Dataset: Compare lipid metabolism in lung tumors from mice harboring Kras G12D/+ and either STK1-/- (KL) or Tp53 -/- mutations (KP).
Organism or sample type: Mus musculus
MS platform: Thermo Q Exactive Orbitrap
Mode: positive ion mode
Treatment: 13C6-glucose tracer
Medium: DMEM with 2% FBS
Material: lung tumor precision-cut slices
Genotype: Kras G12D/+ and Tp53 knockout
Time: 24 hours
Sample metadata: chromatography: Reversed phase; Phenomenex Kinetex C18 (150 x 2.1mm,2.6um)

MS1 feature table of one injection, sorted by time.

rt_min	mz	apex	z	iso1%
12.58	1426.064	8.6e5	1	105
12.58	937.826	8.6e5	-	-
12.58	779.577	8.4e5	-	-
12.58	554.550	7.4e5	-	-
12.59	561.524	4.6e6	1	38
12.59	797.652	4.0e6	1	58
12.59	814.773	3.5e6	1	37
12.59	540.503	3.2e6	-	-
12.59	855.784	2.2e6	-	-
12.59	861.804	2.1e6	-	-
12.59	860.801	2.1e6	-	-
12.59	858.794	2.0e6	-	-
12.59	719.544	1.3e6	-	-
12.59	1437.106	1.2e6	1	40
12.59	1472.143	1.1e6	1	60
12.59	852.799	9.1e5	-	-
12.59	1608.291	8.6e5	-	-
12.60	756.634	5.3e6	-	-
12.60	1454.095	3.5e6	1	81
12.60	863.684	1.6e6	-	-
12.60	1496.144	9.9e5	1	90
12.61	852.774	4.3e6	1	60
12.61	575.540	2.7e6	1	34
12.61	1467.190	1.3e6	-	-
12.61	551.503	6.9e5	-	-
12.62	949.795	6.7e6	-	-
12.62	660.541	2.8e6	-	-
12.62	1407.093	2.6e6	1	44
12.62	1472.099	1.5e6	1	91
12.63	848.615	1.6e6	1	74
12.63	931.807	1.4e6	-	-
12.63	541.507	1.4e6	-	-
12.63	633.528	1.3e6	-	-
12.63	934.816	1.2e6	-	-
12.63	1491.193	1.1e6	1	112
12.63	905.757	7.5e5	-	-
12.64	573.487	2.5e6	1	47
12.64	865.641	2.5e6	1	56
12.64	757.637	2.4e6	1	34
12.64	1448.139	1.7e6	1	91
12.64	928.796	9.3e5	-	-
12.64	591.498	8.2e5	-	-
12.65	707.568	5.1e6	1	36
12.65	773.579	4.7e6	1	28
12.65	611.534	4.6e6	1	33
12.65	862.631	4.2e6	1	53
12.65	685.435	1.3e6	1	65
12.65	1493.207	1.3e6	-	-
12.65	1584.220	1.3e6	-	-
12.65	1523.166	1.1e6	-	-
12.65	819.639	9.7e5	-	-
12.65	692.523	9.7e5	-	-
12.65	690.543	9.5e5	-	-
12.65	936.823	8.2e5	-	-
12.65	629.550	7.3e5	-	-
12.65	906.790	6.6e6	1	68
12.65	608.524	5.5e6	1	41
12.65	1478.094	2.6e6	1	80
12.65	576.497	2.3e6	1	40
12.65	563.539	2.0e6	1	30
12.65	607.390	1.4e6	-	-
12.65	1108.771	1.3e6	1	83
12.65	953.827	1.3e6	-	-
12.65	884.766	9.5e5	-	-
12.65	930.803	7.6e5	-	-
12.66	799.631	5.8e6	1	42
12.66	1342.927	3.9e6	1	90
12.66	798.540	2.5e6	1	53
12.66	975.822	2.4e6	-	-
12.66	1586.227	1.3e6	1	79
12.66	936.749	1.1e6	-	-
12.66	1552.109	9.9e5	-	-
12.66	722.501	8.3e5	-	-
12.66	1546.120	8.2e5	1	122
12.66	524.540	7.6e5	-	-
12.66	845.609	7.2e5	-	-
12.66	594.508	6.7e5	-	-
12.66	1542.220	6.7e5	-	-
12.67	745.668	2.8e6	-	-
12.67	781.618	8.4e5	-	-
12.67	624.236	8.3e5	-	-
12.68	757.585	4.7e6	-	-
12.68	1583.216	1.3e6	-	-
12.68	835.668	1.2e6	1	45
12.68	912.837	7.2e5	-	-
12.69	665.513	1.7e6	1	42
12.70	825.619	2.4e6	1	25
12.70	1508.198	2.1e6	-	-
12.70	1538.151	1.6e6	1	91
12.70	1511.209	1.2e6	1	111
12.70	1574.208	1.1e6	-	-
12.70	1464.135	9.6e5	-	-
12.70	1578.222	9.5e5	-	-
12.70	1562.226	7.9e5	-	-
12.71	1528.111	1.9e6	1	99
12.71	822.628	1.7e6	-	-
12.71	1498.158	1.5e6	1	80
12.71	668.523	1.2e6	1	44
12.71	1466.148	8.4e5	1	123
12.71	1565.166	6.5e5	-	-
